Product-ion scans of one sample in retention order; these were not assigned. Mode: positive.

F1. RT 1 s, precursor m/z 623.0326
1. 540.007 100
2. 623.034 68
3. 558.017 52
4. 455.985 39
5. 475.991 30
6. 415.974 19
7. 393.971 18
8. 477.989 17
9. 457.991 16
10. 413.979 14
11. 416.947 14
12. 351.965 14
13. 478.047 14
14. 433.994 13
15. 274.947 13
16. 500.760 13
17. 590.926 13
18. 342.967 12

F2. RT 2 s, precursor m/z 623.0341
1. 623.034 100
2. 540.003 82
3. 558.017 48
4. 540.996 38
5. 393.970 32
6. 477.992 26
7. 475.992 25
8. 351.957 20
9. 391.977 18
10. 413.980 18
11. 289.947 18
12. 395.964 17
13. 349.962 16
14. 331.953 15
15. 373.969 15
16. 455.992 12
17. 186.956 12
18. 254.925 12

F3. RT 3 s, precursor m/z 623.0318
1. 623.031 100
2. 540.003 69
3. 558.021 40
4. 475.999 37
5. 331.951 33
6. 311.943 28
7. 415.971 22
8. 477.990 18
9. 493.990 15
10. 393.973 14
11. 413.983 14
12. 266.998 14
13. 455.984 14
14. 559.005 13
15. 541.010 12
16. 336.941 12
17. 275.933 12
18. 204.968 11

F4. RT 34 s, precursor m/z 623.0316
1. 623.031 100
2. 540.005 82
3. 477.986 77
4. 558.017 34
5. 455.980 27
6. 413.966 26
7. 331.953 23
8. 415.981 22
9. 395.960 22
10. 541.008 19
11. 475.996 19
12. 393.969 18
13. 559.003 18
14. 103.005 17
15. 520.003 17
16. 112.897 16
17. 274.930 15
18. 514.731 14

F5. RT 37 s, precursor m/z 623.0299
1. 623.032 100
2. 540.007 71
3. 558.017 54
4. 477.992 51
5. 475.994 34
6. 393.967 20
7. 415.974 16
8. 331.950 15
9. 353.962 14
10. 541.009 14
11. 455.992 13
12. 351.969 12
13. 413.979 12
14. 330.995 12
15. 349.968 11
16. 291.936 11
17. 213.094 11
18. 285.062 10

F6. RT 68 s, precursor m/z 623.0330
1. 540.003 100
2. 623.029 85
3. 477.990 47
4. 475.996 37
5. 558.015 31
6. 455.983 29
7. 393.969 26
8. 291.945 20
9. 413.977 19
10. 168.001 19
11. 541.011 19
12. 416.960 18
13. 331.951 17
14. 478.988 17
15. 351.960 17
16. 354.940 17
17. 269.931 15
18. 361.776 14

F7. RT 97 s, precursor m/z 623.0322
1. 623.032 100
2. 540.005 83
3. 477.989 38
4. 558.017 31
5. 354.946 26
6. 331.956 23
7. 413.980 23
8. 415.973 21
9. 541.005 18
10. 206.969 15
11. 329.952 15
12. 125.992 14
13. 475.994 14
14. 291.940 14
15. 289.941 13
16. 559.031 13
17. 311.948 11
18. 395.968 11

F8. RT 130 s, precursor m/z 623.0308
1. 540.003 100
2. 623.034 82
3. 558.013 36
4. 393.969 34
5. 477.986 31
6. 455.994 28
7. 475.990 25
8. 413.976 23
9. 391.970 19
10. 331.953 17
11. 269.939 17
12. 478.984 17
13. 118.925 17
14. 186.902 16
15. 351.957 15
16. 340.857 15
17. 204.970 14
18. 373.962 14

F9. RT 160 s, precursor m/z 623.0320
1. 623.034 100
2. 540.005 48
3. 558.017 30
4. 353.957 26
5. 455.987 21
6. 331.951 17
7. 477.993 16
8. 329.954 13
9. 476.993 13
10. 415.971 12
11. 540.075 11
12. 304.999 11
13. 393.973 11
14. 413.979 11
15. 541.014 11
16. 269.941 11
17. 292.939 10
18. 456.022 10

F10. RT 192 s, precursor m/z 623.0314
1. 623.036 100
2. 540.006 99
3. 558.015 76
4. 125.987 39
5. 279.135 38
6. 331.953 30
7. 274.935 28
8. 477.985 28
9. 309.081 27
10. 475.992 27
11. 316.966 26
12. 373.964 26
13. 415.979 24
14. 333.985 24
15. 357.219 24
16. 619.557 24
17. 145.939 23
18. 415.000 22

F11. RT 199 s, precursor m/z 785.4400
1. 359.155 100
2. 227.173 24
3. 360.157 20
4. 180.071 18
5. 785.443 16
6. 173.131 16
7. 410.283 15
8. 207.124 15
9. 247.859 14
10. 86.054 14
11. 237.130 14
12. 223.110 14
13. 358.163 13
14. 255.065 13
15. 427.290 13
16. 312.210 12
17. 163.157 12
18. 361.160 12

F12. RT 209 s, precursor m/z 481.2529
1. 252.121 100
2. 253.123 21
3. 139.037 18
4. 185.161 16
5. 65.091 13
6. 147.120 13
7. 181.134 13
8. 157.070 12
9. 158.909 12
10. 121.079 12
11. 86.099 11
12. 277.875 11
13. 140.040 11
14. 110.091 10
15. 427.126 10
16. 401.140 10
17. 204.187 10
18. 156.097 10

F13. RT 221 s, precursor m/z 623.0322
1. 540.005 100
2. 623.030 92
3. 558.020 49
4. 475.997 46
5. 477.989 38
6. 415.977 26
7. 476.986 25
8. 433.990 22
9. 394.961 21
10. 331.949 20
11. 413.986 19
12. 351.961 19
13. 334.930 18
14. 86.097 18
15. 222.119 17
16. 391.973 17
17. 610.556 16
18. 455.983 16

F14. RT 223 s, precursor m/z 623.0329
1. 623.030 100
2. 540.008 46
3. 558.013 38
4. 477.986 35
5. 475.993 27
6. 415.977 27
7. 541.009 25
8. 405.216 22
9. 353.961 22
10. 393.962 21
11. 320.124 20
12. 351.956 17
13. 184.977 16
14. 621.324 14
15. 289.939 14
16. 394.981 14
17. 411.968 14
18. 613.029 14

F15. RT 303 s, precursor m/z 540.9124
1. 381.029 100
2. 352.949 94
3. 379.033 82
4. 354.947 68
5. 540.917 51
6. 380.033 44
7. 153.001 40
8. 382.035 39
9. 210.066 39
10. 538.919 26
11. 355.947 21
12. 202.950 18
13. 383.040 17
14. 200.952 16
15. 274.032 15
16. 399.961 14
17. 444.927 14
18. 446.914 14

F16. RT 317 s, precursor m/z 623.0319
1. 540.006 100
2. 623.032 61
3. 477.985 43
4. 475.991 23
5. 413.985 23
6. 393.970 22
7. 558.014 20
8. 349.959 19
9. 290.004 17
10. 333.945 17
11. 332.204 16
12. 527.003 16
13. 170.972 14
14. 295.852 14
15. 120.079 14
16. 448.281 14
17. 354.942 14
18. 187.049 14

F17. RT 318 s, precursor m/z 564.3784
1. 564.376 100
2. 288.181 39
3. 423.220 39
4. 467.069 37
5. 420.183 35
6. 310.131 32
7. 316.867 31
8. 318.919 31
9. 412.090 31
10. 422.044 30
11. 488.321 30
12. 463.989 29
13. 372.778 28
14. 436.940 26
15. 164.919 25
16. 228.908 24
17. 319.051 24
18. 444.242 24

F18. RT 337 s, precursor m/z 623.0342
1. 623.032 100
2. 540.005 74
3. 621.417 73
4. 477.987 33
5. 413.980 22
6. 476.001 22
7. 558.016 18
8. 511.907 18
9. 529.001 18
10. 314.828 17
11. 178.118 17
12. 393.933 17
13. 478.990 17
14. 420.962 17
15. 125.991 16
16. 267.938 16
17. 130.999 16
18. 353.954 16

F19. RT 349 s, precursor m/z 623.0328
1. 623.034 100
2. 540.009 97
3. 282.280 77
4. 475.989 57
5. 477.991 43
6. 373.964 42
7. 206.053 35
8. 413.977 34
9. 453.197 34
10. 559.027 34
11. 354.946 34
12. 264.265 31
13. 310.022 27
14. 619.402 26
15. 352.940 25
16. 363.988 24
17. 498.970 24
18. 137.140 23

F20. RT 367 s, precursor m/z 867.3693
1. 453.167 100
2. 454.173 41
3. 455.167 16
4. 437.193 12
5. 393.306 5
6. 451.164 4
7. 351.285 4
8. 448.752 4
9. 457.171 4
10. 569.020 4
11. 531.154 4
12. 511.111 4
13. 151.006 4
14. 362.229 4
15. 863.760 4
16. 224.028 4
17. 605.101 4
18. 452.914 4

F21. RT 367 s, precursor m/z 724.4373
1. 437.192 100
2. 438.199 30
3. 439.197 13
4. 440.195 9
5. 307.197 8
6. 436.656 8
7. 513.113 7
8. 190.989 6
9. 449.077 6
10. 521.150 6
11. 131.002 6
12. 441.184 6
13. 144.956 6
14. 297.286 6
15. 343.217 6
16. 560.964 5
17. 310.144 5
18. 440.879 5

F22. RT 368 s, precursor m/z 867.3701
1. 453.166 100
2. 454.171 20
3. 437.194 15
4. 455.171 14
5. 343.711 7
6. 456.181 6
7. 649.003 5
8. 227.154 5
9. 181.088 5
10. 712.876 5
11. 421.684 5
12. 358.271 5
13. 183.994 5
14. 394.975 5
15. 138.052 4
16. 457.167 4
17. 453.731 4
18. 245.156 4

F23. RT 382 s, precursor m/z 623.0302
1. 540.003 100
2. 623.025 51
3. 541.010 28
4. 455.984 27
5. 413.984 26
6. 393.966 24
7. 331.951 21
8. 351.949 21
9. 477.991 17
10. 558.018 17
11. 476.994 17
12. 559.007 16
13. 253.109 15
14. 478.048 15
15. 350.942 15
16. 309.955 14
17. 438.744 14
18. 125.997 13

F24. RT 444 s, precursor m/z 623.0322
1. 623.033 100
2. 540.004 64
3. 558.007 25
4. 393.973 24
5. 415.972 24
6. 455.988 23
7. 475.998 22
8. 617.338 18
9. 477.991 18
10. 89.060 17
11. 306.188 17
12. 118.084 17
13. 269.950 16
14. 602.025 16
15. 161.018 16
16. 429.290 16
17. 97.067 16
18. 117.056 16

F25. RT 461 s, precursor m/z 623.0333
1. 623.037 100
2. 540.007 88
3. 331.949 57
4. 415.967 38
5. 227.988 37
6. 477.995 33
7. 413.969 31
8. 455.991 31
9. 619.455 30
10. 558.010 26
11. 353.957 26
12. 185.792 24
13. 620.445 24
14. 177.114 23
15. 458.673 23
16. 478.962 23
17. 351.947 22
18. 393.971 22

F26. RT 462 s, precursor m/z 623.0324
1. 540.004 100
2. 623.032 67
3. 620.437 54
4. 475.989 50
5. 619.432 45
6. 477.988 45
7. 558.009 38
8. 393.971 36
9. 351.964 32
10. 455.987 32
11. 354.933 31
12. 415.974 25
13. 248.937 24
14. 412.049 24
15. 539.753 24
16. 331.958 23
17. 396.960 23
18. 184.075 23

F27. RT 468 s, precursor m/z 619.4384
1. 540.008 100
2. 477.988 49
3. 619.441 46
4. 321.241 41
5. 558.023 33
6. 413.986 28
7. 393.972 26
8. 475.997 26
9. 455.996 25
10. 125.988 22
11. 267.037 22
12. 269.940 21
13. 247.165 20
14. 175.027 20
15. 85.102 20
16. 351.972 19
17. 349.960 18
18. 419.975 18

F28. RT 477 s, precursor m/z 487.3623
1. 487.361 100
2. 123.118 13
3. 342.319 12
4. 294.837 10
5. 373.235 10
6. 424.399 10
7. 395.173 9
8. 118.995 9
9. 132.890 9
10. 213.971 9
11. 445.315 9
12. 317.122 8
13. 152.191 8
14. 255.046 6
15. 360.684 5
16. 193.083 5

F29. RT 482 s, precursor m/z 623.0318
1. 540.004 100
2. 623.032 65
3. 477.990 43
4. 621.449 42
5. 558.021 41
6. 79.057 31
7. 274.933 26
8. 274.179 25
9. 373.957 24
10. 133.983 24
11. 267.265 24
12. 257.132 24
13. 476.006 23
14. 341.297 23
15. 393.973 23
16. 324.212 22
17. 621.375 22
18. 232.992 22

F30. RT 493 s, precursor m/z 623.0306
1. 623.030 100
2. 540.007 96
3. 477.986 61
4. 455.987 59
5. 475.994 30
6. 264.272 29
7. 415.970 28
8. 413.972 28
9. 558.014 26
10. 179.929 26
11. 489.508 24
12. 333.945 22
13. 351.961 21
14. 184.100 21
15. 189.802 21
16. 252.272 21
17. 472.078 21
18. 148.084 20

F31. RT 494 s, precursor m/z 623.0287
1. 540.008 100
2. 623.030 93
3. 455.984 66
4. 558.011 58
5. 621.407 58
6. 393.961 55
7. 475.997 48
8. 133.089 42
9. 395.965 42
10. 541.018 42
11. 205.112 39
12. 149.948 38
13. 477.992 36
14. 351.956 34
15. 440.403 34
16. 130.084 32
17. 247.937 32
18. 270.002 32

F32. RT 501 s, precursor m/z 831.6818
1. 184.073 100
2. 173.079 15
3. 185.078 14
4. 690.640 13
5. 87.045 13
6. 260.108 13
7. 117.092 12
8. 365.023 12
9. 831.689 11
10. 239.238 11
11. 309.336 10
12. 541.998 10
13. 354.264 10
14. 647.393 10
15. 730.660 10
16. 313.982 10
17. 184.102 10
18. 687.627 10

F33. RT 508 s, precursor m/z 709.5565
1. 353.264 100
2. 379.284 50
3. 354.268 23
4. 565.509 22
5. 380.290 15
6. 407.265 13
7. 86.097 12
8. 83.093 11
9. 184.072 11
10. 377.315 11
11. 428.269 11
12. 381.292 11
13. 409.229 11
14. 331.965 10
15. 341.276 10
16. 349.213 10
17. 355.283 10
18. 385.239 10

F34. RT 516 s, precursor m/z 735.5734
1. 184.073 100
2. 379.281 89
3. 591.530 26
4. 380.288 24
5. 592.540 13
6. 164.010 7
7. 239.233 6
8. 496.335 5
9. 111.126 5
10. 95.087 5
11. 735.564 5
12. 375.288 5
13. 381.284 5
14. 436.304 5
15. 124.121 5
16. 282.275 5
17. 83.082 5
18. 254.145 5

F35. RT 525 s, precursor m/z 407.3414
1. 407.342 100
2. 184.072 28
3. 264.266 13
4. 103.047 11
5. 284.294 11
6. 275.138 11
7. 139.121 10
8. 141.921 10
9. 245.032 10
10. 405.298 10
11. 405.152 9
12. 164.934 9
13. 198.216 9
14. 80.945 9
15. 311.943 8
16. 129.880 8
17. 157.083 8
18. 326.306 8

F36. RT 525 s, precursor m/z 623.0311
1. 623.032 100
2. 291.929 56
3. 475.992 48
4. 558.015 40
5. 478.002 38
6. 457.978 37
7. 415.980 35
8. 234.183 29
9. 403.483 29
10. 245.936 28
11. 238.965 27
12. 384.463 27
13. 601.517 27
14. 313.272 26
15. 413.975 26
16. 264.278 25
17. 374.026 24
18. 481.183 24

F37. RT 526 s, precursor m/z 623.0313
1. 623.029 100
2. 478.993 42
3. 540.004 34
4. 477.992 27
5. 475.993 26
6. 558.016 23
7. 455.984 19
8. 619.132 18
9. 283.265 17
10. 353.266 17
11. 118.990 15
12. 140.004 15
13. 89.062 15
14. 477.001 15
15. 371.963 14
16. 377.320 14
17. 246.918 14
18. 266.281 14

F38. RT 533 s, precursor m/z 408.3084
1. 184.074 100
2. 264.272 58
3. 149.136 42
4. 108.042 32
5. 194.996 27
6. 404.962 27
7. 182.077 27
8. 136.069 27
9. 149.024 24
10. 405.382 23
11. 237.149 22
12. 109.013 22
13. 267.174 21
14. 245.144 20
15. 159.084 20
16. 250.180 20
17. 292.306 19
18. 181.024 19

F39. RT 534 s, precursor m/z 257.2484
1. 175.062 100
2. 188.069 28
3. 147.068 24
4. 146.060 18
5. 72.993 12
6. 198.104 11
7. 147.111 11
8. 104.048 9
9. 144.086 9
10. 190.092 9
11. 128.043 8
12. 200.104 8
13. 213.239 7
14. 224.800 7
15. 130.066 7

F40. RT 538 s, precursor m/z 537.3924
1. 264.272 100
2. 537.395 45
3. 265.272 41
4. 397.368 40
5. 282.282 26
6. 398.363 21
7. 177.114 20
8. 366.382 20
9. 87.043 19
10. 135.115 19
11. 256.263 18
12. 85.103 18
13. 107.104 17
14. 497.276 15
15. 252.133 14
16. 230.247 14
17. 183.006 14
18. 318.064 13

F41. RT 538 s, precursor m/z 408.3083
1. 250.176 100
2. 265.270 96
3. 184.070 69
4. 179.130 45
5. 248.162 41
6. 127.023 40
7. 108.042 38
8. 158.961 35
9. 138.049 34
10. 151.096 34
11. 406.359 34
12. 206.151 33
13. 283.268 33
14. 202.105 32
15. 319.249 32
16. 185.115 31
17. 186.011 31
18. 215.964 31

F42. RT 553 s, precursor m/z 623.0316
1. 623.035 100
2. 540.005 96
3. 477.987 62
4. 264.272 51
5. 184.073 47
6. 558.017 36
7. 393.967 33
8. 541.010 30
9. 415.974 29
10. 131.950 28
11. 156.137 27
12. 125.004 26
13. 293.214 25
14. 159.079 24
15. 209.195 24
16. 369.194 24
17. 115.079 23
18. 86.097 23

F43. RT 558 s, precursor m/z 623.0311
1. 623.031 100
2. 264.270 96
3. 540.005 64
4. 558.007 59
5. 265.271 53
6. 477.988 42
7. 393.968 37
8. 457.995 35
9. 455.989 31
10. 569.922 29
11. 621.412 26
12. 351.959 26
13. 154.095 25
14. 285.962 25
15. 438.403 25
16. 414.959 25
17. 125.008 23
18. 184.113 23

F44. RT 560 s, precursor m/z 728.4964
1. 591.531 100
2. 685.437 32
3. 184.071 27
4. 589.514 25
5. 728.504 22
6. 627.523 20
7. 186.121 17
8. 726.498 17
9. 117.091 15
10. 389.252 12
11. 686.440 11
12. 115.076 11
13. 725.507 11
14. 454.828 10
15. 216.143 10
16. 244.167 10
17. 410.920 10
18. 175.131 10

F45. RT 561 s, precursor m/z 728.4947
1. 591.536 100
2. 184.075 35
3. 117.091 32
4. 685.441 31
5. 592.544 24
6. 186.119 21
7. 726.501 20
8. 686.438 19
9. 302.204 17
10. 728.498 16
11. 590.517 14
12. 591.606 13
13. 175.134 13
14. 215.145 12
15. 244.164 11
16. 470.231 11
17. 115.077 10
18. 164.007 10

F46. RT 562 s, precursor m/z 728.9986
1. 591.537 100
2. 184.073 36
3. 685.430 27
4. 729.004 25
5. 117.090 25
6. 589.516 24
7. 686.439 21
8. 186.125 17
9. 592.535 17
10. 175.129 16
11. 353.304 14
12. 589.566 13
13. 244.166 12
14. 294.277 11
15. 302.204 11
16. 215.142 11
17. 187.136 10
18. 84.043 10

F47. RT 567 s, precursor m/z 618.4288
1. 539.998 100
2. 616.585 69
3. 462.372 64
4. 237.075 60
5. 190.907 53
6. 428.290 53
7. 340.248 50
8. 108.083 49
9. 302.788 49
10. 327.359 49
11. 464.803 49
12. 233.189 47
13. 260.166 47
14. 168.056 45
15. 218.097 45
16. 430.308 43
17. 383.251 42
18. 395.260 42

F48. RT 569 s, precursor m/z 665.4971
1. 665.495 100
2. 495.274 23
3. 353.225 21
4. 252.274 21
5. 409.250 20
6. 552.328 20
7. 607.380 19
8. 551.331 19
9. 381.999 18
10. 124.059 18
11. 282.296 18
12. 241.198 16
13. 293.048 15
14. 606.070 15
15. 313.265 15
16. 439.274 15
17. 157.122 15
18. 663.446 15

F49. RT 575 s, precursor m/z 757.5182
1. 184.073 100
2. 757.507 9
3. 175.130 8
4. 117.092 6
5. 233.175 6
6. 617.536 5
7. 754.330 4
8. 755.556 4
9. 345.652 4
10. 273.183 4
11. 99.084 4
12. 287.173 3
13. 186.129 3
14. 242.282 3
15. 661.618 3
16. 207.146 3
17. 185.078 3
18. 234.178 3

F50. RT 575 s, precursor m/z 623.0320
1. 623.033 100
2. 540.006 86
3. 264.270 69
4. 475.995 52
5. 265.272 37
6. 558.017 37
7. 331.958 37
8. 621.416 31
9. 477.991 31
10. 445.268 28
11. 290.890 27
12. 619.371 26
13. 620.361 25
14. 260.195 23
15. 95.089 23
16. 429.100 23
17. 621.466 23
18. 184.072 22

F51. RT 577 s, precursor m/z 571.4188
1. 571.418 100
2. 320.187 16
3. 324.270 15
4. 551.562 14
5. 133.085 14
6. 101.059 14
7. 146.947 14
8. 207.141 13
9. 377.212 13
10. 209.120 13
11. 368.346 13
12. 425.323 13
13. 529.478 13
14. 459.254 12
15. 153.129 12
16. 286.183 12
17. 569.422 12
18. 313.173 11

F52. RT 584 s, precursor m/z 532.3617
1. 473.323 100
2. 259.910 97
3. 270.983 87
4. 513.384 82
5. 494.380 77
6. 141.166 75
7. 532.363 72
8. 134.101 71
9. 113.058 70
10. 166.103 70
11. 318.980 66
12. 417.332 65
13. 498.259 65
14. 133.085 63
15. 377.201 62
16. 417.224 61
17. 185.045 59
18. 276.234 58

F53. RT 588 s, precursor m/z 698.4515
1. 698.451 100
2. 87.043 46
3. 229.150 33
4. 203.126 32
5. 200.123 30
6. 261.168 27
7. 603.541 26
8. 561.493 23
9. 255.170 19
10. 319.215 19
11. 258.169 19
12. 175.128 18
13. 114.126 17
14. 233.174 16
15. 180.971 16
16. 441.222 16
17. 695.475 16
18. 696.645 16

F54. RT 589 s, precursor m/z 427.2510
1. 229.004 100
2. 213.005 60
3. 179.002 47
4. 214.986 43
5. 182.996 32
6. 194.996 31
7. 427.252 25
8. 247.062 25
9. 210.992 24
10. 180.980 24
11. 232.995 22
12. 281.070 21
13. 230.005 21
14. 198.994 20
15. 196.979 19
16. 197.013 19
17. 211.989 13
18. 164.985 13

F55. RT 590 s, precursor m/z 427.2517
1. 179.001 100
2. 229.002 77
3. 197.012 75
4. 194.994 74
5. 214.986 50
6. 265.076 50
7. 198.992 49
8. 213.007 48
9. 164.984 46
10. 196.973 41
11. 210.989 36
12. 180.979 35
13. 427.250 33
14. 247.015 28
15. 281.070 27
16. 182.977 21
17. 217.002 18
18. 180.001 17

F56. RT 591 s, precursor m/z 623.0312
1. 623.030 100
2. 540.008 89
3. 264.269 87
4. 265.273 45
5. 477.986 39
6. 475.984 37
7. 455.986 32
8. 541.014 29
9. 602.585 26
10. 457.996 25
11. 558.024 25
12. 269.934 24
13. 192.970 22
14. 207.135 21
15. 415.963 21
16. 227.991 20
17. 268.296 20
18. 212.172 20

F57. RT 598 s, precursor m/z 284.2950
1. 186.058 100
2. 175.061 59
3. 284.298 51
4. 174.056 36
5. 132.059 33
6. 188.069 32
7. 220.865 26
8. 181.158 25
9. 196.077 25
10. 187.059 24
11. 103.093 24
12. 176.066 24
13. 147.066 23
14. 224.242 23
15. 240.870 23
16. 227.097 22
17. 199.893 22
18. 202.085 22

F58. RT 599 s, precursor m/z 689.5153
1. 689.519 100
2. 549.485 32
3. 551.508 26
4. 687.478 18
5. 686.441 17
6. 550.483 17
7. 239.233 16
8. 203.141 14
9. 184.072 13
10. 115.073 11
11. 260.170 11
12. 159.117 11
13. 453.346 11
14. 546.789 11
15. 201.072 10
16. 337.223 10
17. 544.477 10
18. 522.390 10

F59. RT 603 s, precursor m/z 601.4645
1. 601.465 100
2. 142.148 19
3. 598.615 16
4. 119.092 15
5. 177.111 15
6. 188.118 14
7. 97.059 13
8. 244.201 13
9. 501.490 13
10. 475.219 12
11. 183.210 12
12. 209.186 12
13. 276.055 12
14. 489.714 12
15. 115.075 11
16. 198.978 11
17. 181.155 11
18. 326.181 11

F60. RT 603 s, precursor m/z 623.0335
1. 623.033 100
2. 264.269 79
3. 540.010 34
4. 265.273 33
5. 558.016 32
6. 415.972 30
7. 393.974 29
8. 620.384 24
9. 282.281 24
10. 455.986 20
11. 250.252 19
12. 250.967 19
13. 241.136 19
14. 303.020 19
15. 605.595 19
16. 254.237 18
17. 341.361 18
18. 469.348 18

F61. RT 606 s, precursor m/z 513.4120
1. 513.411 100
2. 283.261 24
3. 381.805 16
4. 242.280 16
5. 511.818 16
6. 283.303 15
7. 401.222 15
8. 469.327 14
9. 129.016 13
10. 511.357 13
11. 121.103 12
12. 356.818 12
13. 282.283 12
14. 367.039 12
15. 283.798 11
16. 322.312 11
17. 274.265 11
18. 209.100 11

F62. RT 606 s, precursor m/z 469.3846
1. 469.387 100
2. 123.115 13
3. 143.105 13
4. 230.248 12
5. 227.059 12
6. 466.949 11
7. 197.009 11
8. 306.299 11
9. 136.108 11
10. 429.324 9
11. 93.068 9
12. 144.012 9
13. 252.232 9
14. 467.421 9
15. 173.983 9
16. 385.184 9
17. 390.037 9
18. 409.141 8

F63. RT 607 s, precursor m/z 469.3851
1. 469.384 100
2. 270.302 17
3. 254.250 16
4. 271.238 15
5. 102.091 15
6. 105.069 14
7. 239.146 14
8. 253.141 14
9. 467.563 13
10. 270.241 12
11. 427.238 12
12. 368.362 12
13. 227.190 12
14. 431.323 12
15. 121.101 11
16. 238.243 11
17. 288.246 11
18. 166.085 10

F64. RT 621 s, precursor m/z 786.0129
1. 184.072 100
2. 782.572 58
3. 786.022 49
4. 783.569 47
5. 87.043 34
6. 229.141 29
7. 258.160 28
8. 287.183 25
9. 86.099 23
10. 273.183 23
11. 203.125 20
12. 687.624 17
13. 345.235 17
14. 203.161 16
15. 690.645 16
16. 146.982 13
17. 185.075 13
18. 229.016 13

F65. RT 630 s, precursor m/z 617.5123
1. 558.028 100
2. 264.273 76
3. 268.300 66
4. 615.459 60
5. 540.006 57
6. 181.094 54
7. 95.085 50
8. 330.193 48
9. 559.514 47
10. 222.983 46
11. 574.292 46
12. 615.594 46
13. 235.173 44
14. 467.366 44
15. 245.116 40
16. 615.547 40
17. 351.960 38
18. 282.286 37

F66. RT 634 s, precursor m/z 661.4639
1. 661.464 100
2. 264.264 42
3. 266.283 21
4. 524.313 14
5. 371.159 14
6. 551.335 14
7. 278.292 14
8. 372.731 14
9. 189.159 13
10. 659.620 13
11. 607.392 13
12. 523.540 12
13. 468.392 12
14. 151.145 12
15. 225.259 12
16. 196.100 11
17. 254.252 11
18. 458.200 11

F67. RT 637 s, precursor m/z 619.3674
1. 619.363 100
2. 264.271 57
3. 262.249 43
4. 540.010 41
5. 541.023 40
6. 282.277 31
7. 265.276 31
8. 455.981 31
9. 293.242 26
10. 314.283 26
11. 451.055 25
12. 453.397 25
13. 494.337 24
14. 204.970 23
15. 258.180 22
16. 293.218 22
17. 532.921 22
18. 341.357 22

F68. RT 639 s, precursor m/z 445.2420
1. 445.239 100
2. 399.231 42
3. 443.337 30
4. 342.198 22
5. 149.021 18
6. 443.203 17
7. 190.046 16
8. 388.406 16
9. 403.212 15
10. 341.196 15
11. 123.109 14
12. 401.248 14
13. 157.155 11
14. 339.080 11
15. 395.209 9
16. 404.354 9
17. 404.382 9
18. 443.287 8

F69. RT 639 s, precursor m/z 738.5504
1. 738.551 100
2. 184.074 10
3. 120.966 9
4. 164.006 9
5. 597.495 5
6. 735.479 5
7. 631.400 4
8. 313.274 4
9. 579.530 4
10. 239.234 4
11. 186.074 4
12. 441.243 4
13. 118.095 4
14. 569.306 4
15. 626.360 4
16. 136.938 4
17. 619.642 3
18. 115.073 3

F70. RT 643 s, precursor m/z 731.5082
1. 184.071 100
2. 591.533 81
3. 157.120 50
4. 589.518 39
5. 177.116 35
6. 727.504 29
7. 592.540 24
8. 264.182 22
9. 354.306 21
10. 115.075 19
11. 175.172 18
12. 206.141 16
13. 283.285 16
14. 107.972 16
15. 165.921 16
16. 315.291 15
17. 729.618 15
18. 99.080 15

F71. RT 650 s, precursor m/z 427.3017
1. 427.302 100
2. 367.233 15
3. 184.890 15
4. 425.172 14
5. 123.113 13
6. 169.952 12
7. 83.085 11
8. 277.139 10
9. 425.312 10
10. 349.175 10
11. 410.258 10
12. 234.076 9
13. 377.150 8
14. 318.968 8
15. 327.222 8
16. 121.140 8
17. 125.073 7
18. 368.342 6

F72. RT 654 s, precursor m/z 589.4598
1. 587.547 100
2. 310.312 18
3. 150.140 14
4. 558.012 12
5. 366.164 11
6. 371.187 11
7. 80.942 11
8. 586.576 10
9. 210.182 10
10. 265.264 10
11. 541.466 10
12. 495.313 10
13. 528.016 10
14. 587.396 9
15. 273.183 9
16. 386.215 9
17. 184.893 9
18. 438.195 9

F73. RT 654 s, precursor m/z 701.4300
1. 701.431 100
2. 264.268 38
3. 563.504 27
4. 265.276 25
5. 282.281 21
6. 520.508 18
7. 111.119 15
8. 184.076 15
9. 116.152 13
10. 133.090 13
11. 173.110 12
12. 251.238 12
13. 564.505 11
14. 256.266 11
15. 266.142 11
16. 613.324 11
17. 205.152 10
18. 215.159 10

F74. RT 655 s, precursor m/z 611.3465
1. 313.180 100
2. 553.389 38
3. 554.391 33
4. 609.341 23
5. 314.184 13
6. 315.178 9
7. 87.044 8
8. 311.318 8
9. 115.963 8
10. 282.270 7
11. 269.244 7
12. 140.049 7
13. 149.024 7
14. 319.285 7
15. 327.332 6
16. 583.378 6
17. 497.284 6
18. 588.385 6

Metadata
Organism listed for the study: Homo sapiens
Instrument: maXis
Preparation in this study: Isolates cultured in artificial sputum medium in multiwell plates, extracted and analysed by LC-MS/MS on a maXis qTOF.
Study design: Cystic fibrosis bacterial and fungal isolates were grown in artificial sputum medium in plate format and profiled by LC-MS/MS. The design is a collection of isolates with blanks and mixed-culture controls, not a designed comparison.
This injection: material: culture; medium: artificial sputum medium
Title: CF Strains ASM Media
Keywords: Cystic Fibrosis, isolates, pathogen
